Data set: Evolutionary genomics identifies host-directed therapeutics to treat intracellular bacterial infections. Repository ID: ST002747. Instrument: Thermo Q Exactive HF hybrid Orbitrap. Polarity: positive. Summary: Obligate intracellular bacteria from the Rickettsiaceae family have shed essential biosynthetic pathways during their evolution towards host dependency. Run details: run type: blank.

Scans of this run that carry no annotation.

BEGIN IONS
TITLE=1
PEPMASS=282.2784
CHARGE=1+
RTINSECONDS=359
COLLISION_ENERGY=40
282.278 100
57.071 7
78.881 3
80.949 3
71.086 3
END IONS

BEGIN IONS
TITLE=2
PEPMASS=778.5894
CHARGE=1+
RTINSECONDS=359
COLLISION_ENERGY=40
116.144 100
74.097 13
301.795 3
END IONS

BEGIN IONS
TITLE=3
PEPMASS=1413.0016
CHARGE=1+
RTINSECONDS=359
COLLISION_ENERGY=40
663.454 100
301.808 67
301.775 62
302.970 60
483.265 60
137.873 59
END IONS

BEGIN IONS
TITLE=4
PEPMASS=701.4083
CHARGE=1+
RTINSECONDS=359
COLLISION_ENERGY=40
701.409 100
301.808 15
162.694 6
135.294 6
71.650 6
81.555 6
199.952 6
131.303 5
END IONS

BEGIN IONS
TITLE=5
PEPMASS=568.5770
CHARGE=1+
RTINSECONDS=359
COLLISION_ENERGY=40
282.280 100
301.794 97
281.295 29
537.537 23
299.308 11
298.941 11
153.869 10
52.053 10
END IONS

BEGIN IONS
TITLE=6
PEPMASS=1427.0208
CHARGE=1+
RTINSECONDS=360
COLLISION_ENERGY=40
102.128 100
103.132 7
301.803 6
END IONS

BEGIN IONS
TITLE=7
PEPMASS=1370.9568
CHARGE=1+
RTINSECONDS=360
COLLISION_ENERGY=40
663.455 100
495.267 97
664.458 95
327.078 73
439.204 62
496.270 52
383.141 33
607.393 31
440.207 29
608.396 23
328.082 20
708.510 15
551.330 14
709.516 14
END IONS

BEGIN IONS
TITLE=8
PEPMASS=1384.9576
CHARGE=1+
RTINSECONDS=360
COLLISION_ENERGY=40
663.454 100
495.266 72
327.079 49
722.528 40
439.204 33
607.392 24
383.142 17
301.774 16
301.815 13
551.324 13
453.725 6
286.201 6
628.135 5
END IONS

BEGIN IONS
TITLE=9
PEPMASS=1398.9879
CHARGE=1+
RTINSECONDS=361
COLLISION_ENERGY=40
663.454 100
495.266 74
736.547 65
327.078 60
439.204 45
301.785 36
607.394 24
383.141 22
551.329 13
251.048 8
320.913 5
320.868 5
596.548 5
END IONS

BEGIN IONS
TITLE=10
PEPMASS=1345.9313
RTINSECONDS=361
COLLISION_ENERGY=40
664.458 100
665.462 98
496.270 78
327.079 64
495.266 52
328.082 51
440.207 47
497.273 47
439.204 38
666.465 37
663.455 37
608.396 37
609.399 29
384.146 27
END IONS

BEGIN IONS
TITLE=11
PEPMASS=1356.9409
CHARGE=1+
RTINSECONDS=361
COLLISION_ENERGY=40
663.454 100
664.458 97
495.267 87
327.079 67
439.204 54
496.270 45
607.392 32
383.141 28
440.207 25
608.395 24
328.082 21
551.330 15
384.145 11
251.047 10
END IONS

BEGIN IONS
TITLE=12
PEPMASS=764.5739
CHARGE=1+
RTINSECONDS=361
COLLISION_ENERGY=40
102.128 100
60.082 8
END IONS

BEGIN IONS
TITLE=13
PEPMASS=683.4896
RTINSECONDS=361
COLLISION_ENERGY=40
610.400 100
666.465 94
57.071 87
441.211 76
328.081 66
498.279 64
497.276 62
442.213 56
329.084 53
385.146 51
554.339 39
440.207 37
330.086 32
609.399 28
END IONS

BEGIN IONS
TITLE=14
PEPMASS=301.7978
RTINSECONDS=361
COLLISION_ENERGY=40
106.067 100
109.870 84
94.029 83
93.058 77
END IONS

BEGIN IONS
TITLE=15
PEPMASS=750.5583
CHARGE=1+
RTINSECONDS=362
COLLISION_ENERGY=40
88.113 100
END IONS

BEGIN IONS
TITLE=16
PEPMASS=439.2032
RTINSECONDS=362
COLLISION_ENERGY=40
327.078 100
439.204 85
383.141 58
57.071 43
233.037 12
251.047 9
153.070 8
91.055 6
152.062 6
228.094 3
END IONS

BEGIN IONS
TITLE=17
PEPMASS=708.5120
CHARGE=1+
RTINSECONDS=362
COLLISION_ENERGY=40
495.267 100
439.204 100
327.078 86
663.455 79
607.392 72
383.141 56
57.071 43
551.330 32
251.047 12
301.794 5
147.117 4
91.055 3
55.028 3
307.110 3
END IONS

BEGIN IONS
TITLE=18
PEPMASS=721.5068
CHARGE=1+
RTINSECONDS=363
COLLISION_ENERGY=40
59.061 100
END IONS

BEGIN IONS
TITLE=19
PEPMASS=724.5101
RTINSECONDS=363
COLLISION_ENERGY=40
59.061 100
60.082 58
301.786 21
609.402 15
60.065 13
327.079 12
440.203 12
665.460 12
62.061 11
328.082 11
495.267 11
57.071 10
439.204 10
61.085 8
END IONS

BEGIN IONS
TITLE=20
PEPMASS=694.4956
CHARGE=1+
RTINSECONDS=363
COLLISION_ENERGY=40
439.204 100
495.267 95
327.078 89
383.141 56
607.392 55
663.454 55
57.071 48
551.330 24
251.047 14
147.117 5
301.773 3
END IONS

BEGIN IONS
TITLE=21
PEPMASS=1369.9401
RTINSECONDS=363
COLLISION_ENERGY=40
663.455 100
495.267 79
327.079 58
439.204 51
383.140 29
607.390 25
707.494 21
708.512 20
551.328 14
301.792 11
251.047 8
138.031 3
266.067 3
END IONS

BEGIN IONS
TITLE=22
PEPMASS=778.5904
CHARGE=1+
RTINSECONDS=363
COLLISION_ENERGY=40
116.144 100
74.097 15
END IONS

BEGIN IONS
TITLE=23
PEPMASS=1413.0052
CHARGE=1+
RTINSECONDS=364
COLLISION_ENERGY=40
301.790 100
664.457 72
751.569 65
495.265 65
663.457 60
750.554 60
327.078 49
439.205 47
496.275 26
383.141 23
608.394 19
607.387 17
458.130 13
887.269 12
END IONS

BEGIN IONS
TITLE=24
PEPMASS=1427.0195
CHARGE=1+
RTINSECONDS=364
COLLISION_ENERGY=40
102.128 100
663.455 6
764.575 5
495.265 3
END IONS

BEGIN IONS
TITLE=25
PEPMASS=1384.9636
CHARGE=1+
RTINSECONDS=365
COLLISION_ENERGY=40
663.455 100
495.265 71
722.531 48
301.802 35
1115.296 28
327.078 25
1114.990 24
501.838 23
688.061 22
108.957 18
108.853 17
END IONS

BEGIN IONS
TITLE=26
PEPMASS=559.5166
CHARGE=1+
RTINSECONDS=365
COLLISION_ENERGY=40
559.519 100
301.775 24
301.818 14
466.390 5
331.011 4
145.012 4
88.032 4
END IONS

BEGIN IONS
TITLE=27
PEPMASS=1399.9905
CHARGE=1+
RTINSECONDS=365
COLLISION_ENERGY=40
301.803 100
1122.869 69
278.188 57
663.459 56
103.080 54
716.660 51
343.076 48
153.924 44
END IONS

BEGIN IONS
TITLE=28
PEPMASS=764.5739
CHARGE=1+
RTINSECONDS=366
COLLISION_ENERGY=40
102.128 100
60.082 9
END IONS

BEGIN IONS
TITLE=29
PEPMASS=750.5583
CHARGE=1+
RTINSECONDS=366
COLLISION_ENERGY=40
88.113 100
END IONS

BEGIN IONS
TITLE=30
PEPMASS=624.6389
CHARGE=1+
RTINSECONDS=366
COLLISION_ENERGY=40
88.113 100
282.280 7
301.789 5
END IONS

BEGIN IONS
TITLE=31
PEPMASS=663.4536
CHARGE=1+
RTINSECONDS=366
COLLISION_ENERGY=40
327.078 100
439.204 74
383.141 73
551.329 67
495.267 60
57.071 57
607.392 57
251.047 17
663.455 13
147.117 8
91.055 6
233.037 5
301.787 3
END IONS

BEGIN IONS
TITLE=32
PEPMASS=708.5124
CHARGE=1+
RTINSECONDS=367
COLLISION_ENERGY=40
327.078 100
439.204 90
495.266 81
607.393 70
663.455 68
383.141 55
57.071 40
551.330 29
251.047 11
301.806 5
91.055 5
147.118 4
327.033 3
55.028 3
END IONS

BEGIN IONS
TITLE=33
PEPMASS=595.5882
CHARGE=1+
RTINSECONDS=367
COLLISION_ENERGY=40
59.061 100
301.783 8
79.581 6
80.949 6
208.737 6
215.450 5
96.781 5
74.287 5
167.303 5
104.466 5
129.666 5
END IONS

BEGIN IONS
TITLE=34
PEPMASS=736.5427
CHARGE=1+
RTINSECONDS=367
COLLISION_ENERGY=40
74.097 100
57.071 4
END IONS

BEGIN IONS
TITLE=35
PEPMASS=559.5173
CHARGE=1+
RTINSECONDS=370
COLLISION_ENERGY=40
559.517 100
301.808 5
301.776 5
53.918 5
END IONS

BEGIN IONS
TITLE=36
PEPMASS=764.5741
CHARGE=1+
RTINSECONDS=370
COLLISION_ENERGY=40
102.128 100
60.082 9
END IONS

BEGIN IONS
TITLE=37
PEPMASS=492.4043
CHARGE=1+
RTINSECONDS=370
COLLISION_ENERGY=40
102.129 100
301.781 29
87.956 21
64.005 20
END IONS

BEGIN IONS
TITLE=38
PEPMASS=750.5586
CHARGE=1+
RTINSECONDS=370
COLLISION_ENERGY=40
88.113 100
END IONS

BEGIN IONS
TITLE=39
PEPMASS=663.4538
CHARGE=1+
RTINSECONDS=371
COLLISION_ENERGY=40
327.078 100
439.204 86
383.141 79
551.329 69
495.267 62
607.392 61
57.071 57
251.047 18
663.456 15
147.117 8
91.055 6
233.035 4
153.070 3
301.784 3
END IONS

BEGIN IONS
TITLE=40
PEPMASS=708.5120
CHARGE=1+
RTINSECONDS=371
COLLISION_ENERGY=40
327.078 100
439.204 86
495.266 75
607.391 60
663.456 57
383.142 47
57.071 46
551.331 24
88.113 13
251.047 12
301.801 6
102.129 6
309.675 4
504.062 4
END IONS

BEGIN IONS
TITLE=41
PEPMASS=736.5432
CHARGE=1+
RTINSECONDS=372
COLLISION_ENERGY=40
74.097 100
57.071 4
END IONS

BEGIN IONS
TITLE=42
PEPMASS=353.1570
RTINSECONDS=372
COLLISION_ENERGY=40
353.157 100
237.587 6
238.572 6
59.846 6
73.952 5
84.382 5
65.247 5
END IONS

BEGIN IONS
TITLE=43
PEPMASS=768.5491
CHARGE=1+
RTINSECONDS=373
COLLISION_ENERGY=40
88.113 100
102.129 8
73.740 4
396.622 3
207.345 3
82.409 3
END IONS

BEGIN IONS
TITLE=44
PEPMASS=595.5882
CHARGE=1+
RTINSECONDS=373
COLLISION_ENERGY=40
59.061 100
288.936 9
372.784 9
163.165 9
302.017 8
175.949 8
301.809 8
170.842 8
182.211 8
282.769 7
END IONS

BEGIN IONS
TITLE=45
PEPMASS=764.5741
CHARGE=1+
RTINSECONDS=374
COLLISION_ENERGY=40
102.128 100
60.082 9
END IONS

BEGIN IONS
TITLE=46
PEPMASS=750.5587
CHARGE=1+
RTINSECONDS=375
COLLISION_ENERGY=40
88.113 100
END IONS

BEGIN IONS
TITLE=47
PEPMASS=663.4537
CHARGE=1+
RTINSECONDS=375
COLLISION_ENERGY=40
327.079 100
439.204 82
551.330 71
383.141 69
607.393 66
495.267 61
57.071 55
663.456 15
251.047 15
91.055 8
147.117 7
301.791 6
233.037 4
153.070 4
END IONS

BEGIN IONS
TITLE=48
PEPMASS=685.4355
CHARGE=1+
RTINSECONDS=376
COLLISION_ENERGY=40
685.436 100
301.805 14
282.185 5
91.078 4
533.963 4
334.338 4
59.886 4
218.966 4
END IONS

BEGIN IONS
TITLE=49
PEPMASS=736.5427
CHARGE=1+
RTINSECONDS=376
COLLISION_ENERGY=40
74.097 100
57.071 4
327.080 4
301.782 3
END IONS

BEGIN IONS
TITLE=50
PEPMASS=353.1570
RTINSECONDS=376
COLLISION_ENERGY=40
353.157 100
301.783 9
80.949 7
154.123 7
301.819 5
171.151 4
131.945 3
END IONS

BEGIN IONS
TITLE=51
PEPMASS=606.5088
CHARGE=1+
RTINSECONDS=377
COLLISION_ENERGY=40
369.352 100
57.071 44
301.786 29
306.017 28
109.102 25
222.999 25
END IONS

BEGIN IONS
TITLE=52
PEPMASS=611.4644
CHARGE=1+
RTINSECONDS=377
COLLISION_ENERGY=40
301.782 100
301.816 75
167.106 67
102.129 59
END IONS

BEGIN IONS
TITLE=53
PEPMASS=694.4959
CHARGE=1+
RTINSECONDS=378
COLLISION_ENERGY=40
495.268 100
439.203 85
327.077 78
663.454 63
57.071 60
607.388 55
383.140 47
301.800 26
551.331 24
88.113 19
69.929 15
153.975 14
END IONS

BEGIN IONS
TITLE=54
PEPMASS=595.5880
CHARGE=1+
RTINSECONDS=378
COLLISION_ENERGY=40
59.061 100
301.803 22
439.191 10
231.047 8
120.959 8
511.460 8
161.113 8
303.766 7
186.924 7
184.229 6
END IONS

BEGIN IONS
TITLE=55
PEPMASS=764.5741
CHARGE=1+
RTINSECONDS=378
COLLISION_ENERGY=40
102.128 100
60.082 9
END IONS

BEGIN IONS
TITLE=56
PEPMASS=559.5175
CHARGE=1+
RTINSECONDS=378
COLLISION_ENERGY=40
559.517 100
301.792 20
459.147 10
165.109 9
262.745 8
98.939 8
318.249 8
END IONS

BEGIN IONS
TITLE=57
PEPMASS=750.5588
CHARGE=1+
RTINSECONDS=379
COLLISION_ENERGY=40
88.113 100
END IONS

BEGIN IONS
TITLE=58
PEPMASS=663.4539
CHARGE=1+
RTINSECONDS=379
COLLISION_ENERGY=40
327.079 100
439.204 83
383.141 79
551.330 72
495.267 66
607.393 61
57.071 55
663.455 18
251.048 16
147.117 8
91.055 4
301.793 4
233.037 4
327.033 3
END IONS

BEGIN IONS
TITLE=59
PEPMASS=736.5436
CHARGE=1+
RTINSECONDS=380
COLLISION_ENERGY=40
74.097 100
88.113 6
663.452 4
327.079 4
57.071 4
END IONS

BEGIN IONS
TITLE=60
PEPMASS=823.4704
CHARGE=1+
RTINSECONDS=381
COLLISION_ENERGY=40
69.071 100
431.426 90
97.102 88
95.086 81
83.086 79
449.432 57
81.071 55
111.117 38
109.102 37
269.956 37
413.326 34
END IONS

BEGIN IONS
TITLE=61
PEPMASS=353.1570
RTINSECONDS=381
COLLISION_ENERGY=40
353.157 100
301.804 7
215.816 4
154.123 4
256.098 3
58.902 3
END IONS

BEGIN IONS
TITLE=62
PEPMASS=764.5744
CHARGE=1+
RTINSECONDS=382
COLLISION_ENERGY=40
102.128 100
60.082 9
END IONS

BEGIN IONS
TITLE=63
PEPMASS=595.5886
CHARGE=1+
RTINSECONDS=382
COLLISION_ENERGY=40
59.061 100
301.794 24
215.734 8
90.062 8
246.347 7
132.386 7
56.526 6
62.626 6
END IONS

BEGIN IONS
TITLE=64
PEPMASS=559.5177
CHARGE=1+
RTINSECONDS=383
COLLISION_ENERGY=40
559.518 100
301.782 37
536.791 9
548.353 8
51.053 7
59.062 7
65.959 7
END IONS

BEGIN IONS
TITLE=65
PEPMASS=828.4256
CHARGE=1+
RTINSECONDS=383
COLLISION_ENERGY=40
301.804 100
828.427 87
129.556 56
126.016 55
369.592 50
315.507 47
83.140 45
62.380 41
61.562 37
END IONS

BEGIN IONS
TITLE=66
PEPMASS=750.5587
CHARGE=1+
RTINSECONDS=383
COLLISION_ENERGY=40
88.113 100
END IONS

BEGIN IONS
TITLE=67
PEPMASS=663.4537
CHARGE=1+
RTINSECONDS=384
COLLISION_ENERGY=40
327.078 100
439.204 70
383.141 69
551.330 68
495.267 57
57.071 54
607.392 54
251.047 17
663.453 16
91.055 6
147.117 6
233.037 4
END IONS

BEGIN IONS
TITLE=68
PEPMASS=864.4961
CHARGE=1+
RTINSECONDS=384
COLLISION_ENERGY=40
301.806 100
477.681 90
405.994 81
186.212 78
224.274 74
63.928 65
END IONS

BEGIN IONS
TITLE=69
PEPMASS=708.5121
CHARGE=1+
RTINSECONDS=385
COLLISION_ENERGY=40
327.078 100
439.204 94
495.267 92
607.394 73
663.456 68
383.140 65
57.071 51
301.775 26
551.328 22
251.046 17
102.128 11
93.878 11
268.861 10
605.420 10
END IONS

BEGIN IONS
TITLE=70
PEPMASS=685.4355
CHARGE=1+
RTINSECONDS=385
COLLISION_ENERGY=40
685.434 100
301.787 38
404.260 11
612.388 11
155.824 10
73.048 10
511.371 9
221.804 8
END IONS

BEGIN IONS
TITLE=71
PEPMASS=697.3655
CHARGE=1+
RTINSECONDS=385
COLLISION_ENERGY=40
301.778 100
301.819 59
71.086 46
340.010 45
95.086 34
END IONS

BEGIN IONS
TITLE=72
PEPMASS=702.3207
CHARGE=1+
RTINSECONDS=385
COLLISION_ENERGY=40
702.317 100
301.779 30
89.061 26
273.733 18
102.129 18
141.099 17
58.919 15
END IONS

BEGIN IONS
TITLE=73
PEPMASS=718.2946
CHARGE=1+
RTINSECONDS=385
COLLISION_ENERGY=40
455.505 100
184.075 95
516.117 92
161.828 92
301.792 92
53.075 85
114.900 79
END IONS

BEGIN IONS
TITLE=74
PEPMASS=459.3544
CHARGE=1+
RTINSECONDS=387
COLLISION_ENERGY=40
59.061 100
301.796 5
112.018 4
72.033 4
END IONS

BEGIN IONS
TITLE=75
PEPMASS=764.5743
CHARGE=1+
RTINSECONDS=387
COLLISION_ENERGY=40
102.128 100
60.082 9
END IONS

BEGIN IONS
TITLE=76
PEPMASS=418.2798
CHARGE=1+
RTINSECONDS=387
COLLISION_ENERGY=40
88.113 100
301.797 36
112.402 12
67.929 12
62.157 12
55.746 11
135.434 11
60.225 11
59.472 11
97.556 10
56.113 10
END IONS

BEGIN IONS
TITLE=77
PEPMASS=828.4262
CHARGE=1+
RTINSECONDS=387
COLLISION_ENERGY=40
301.799 100
828.421 79
703.783 33
465.092 31
END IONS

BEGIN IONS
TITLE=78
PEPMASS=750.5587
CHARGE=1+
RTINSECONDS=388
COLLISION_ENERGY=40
88.113 100
END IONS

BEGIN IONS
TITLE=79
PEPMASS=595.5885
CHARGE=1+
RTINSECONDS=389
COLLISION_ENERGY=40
59.061 100
301.787 13
148.104 7
141.137 7
86.919 6
END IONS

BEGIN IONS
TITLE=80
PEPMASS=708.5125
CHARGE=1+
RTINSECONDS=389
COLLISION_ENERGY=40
327.079 100
439.205 94
495.267 74
607.391 67
663.457 62
383.142 46
57.071 44
551.330 28
301.784 23
251.048 17
88.113 7
59.061 7
546.658 6
296.281 6
END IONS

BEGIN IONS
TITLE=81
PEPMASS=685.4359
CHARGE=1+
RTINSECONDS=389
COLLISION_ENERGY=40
685.435 100
183.011 6
598.160 6
107.129 5
END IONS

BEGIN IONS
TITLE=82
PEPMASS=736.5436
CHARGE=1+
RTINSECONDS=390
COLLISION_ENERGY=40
74.097 100
301.803 5
57.071 4
301.767 4
END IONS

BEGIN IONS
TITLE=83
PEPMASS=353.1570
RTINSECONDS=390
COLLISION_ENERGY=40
353.158 100
301.783 8
154.122 6
179.985 5
121.115 4
165.029 4
END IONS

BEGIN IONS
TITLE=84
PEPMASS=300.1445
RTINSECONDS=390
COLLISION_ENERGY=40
300.145 100
106.066 50
93.058 10
89.060 4
282.134 4
END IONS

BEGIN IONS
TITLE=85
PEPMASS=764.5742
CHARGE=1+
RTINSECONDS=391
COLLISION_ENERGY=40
102.128 100
60.082 9
END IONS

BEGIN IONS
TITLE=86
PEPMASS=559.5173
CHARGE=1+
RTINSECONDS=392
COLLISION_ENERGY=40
559.518 100
301.791 10
205.052 8
106.869 7
END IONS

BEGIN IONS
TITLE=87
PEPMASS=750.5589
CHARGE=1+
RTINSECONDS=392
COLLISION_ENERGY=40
88.113 100
END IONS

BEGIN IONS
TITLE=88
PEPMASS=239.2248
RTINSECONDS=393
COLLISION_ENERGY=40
301.792 100
2281.728 59
537.264 50
END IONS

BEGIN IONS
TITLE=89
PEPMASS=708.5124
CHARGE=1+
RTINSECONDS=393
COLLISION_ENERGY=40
327.078 100
439.203 83
607.393 72
495.266 69
663.455 66
383.141 51
57.071 46
551.329 27
301.795 20
251.048 19
147.118 12
291.219 7
498.512 7
577.380 6
END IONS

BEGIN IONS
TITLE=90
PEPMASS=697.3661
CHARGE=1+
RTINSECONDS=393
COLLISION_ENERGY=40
301.778 100
396.435 83
659.445 71
301.810 71
83.026 67
131.937 56
END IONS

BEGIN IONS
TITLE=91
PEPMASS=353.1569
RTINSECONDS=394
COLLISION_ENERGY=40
353.158 100
301.797 8
80.949 5
154.123 5
78.947 3
END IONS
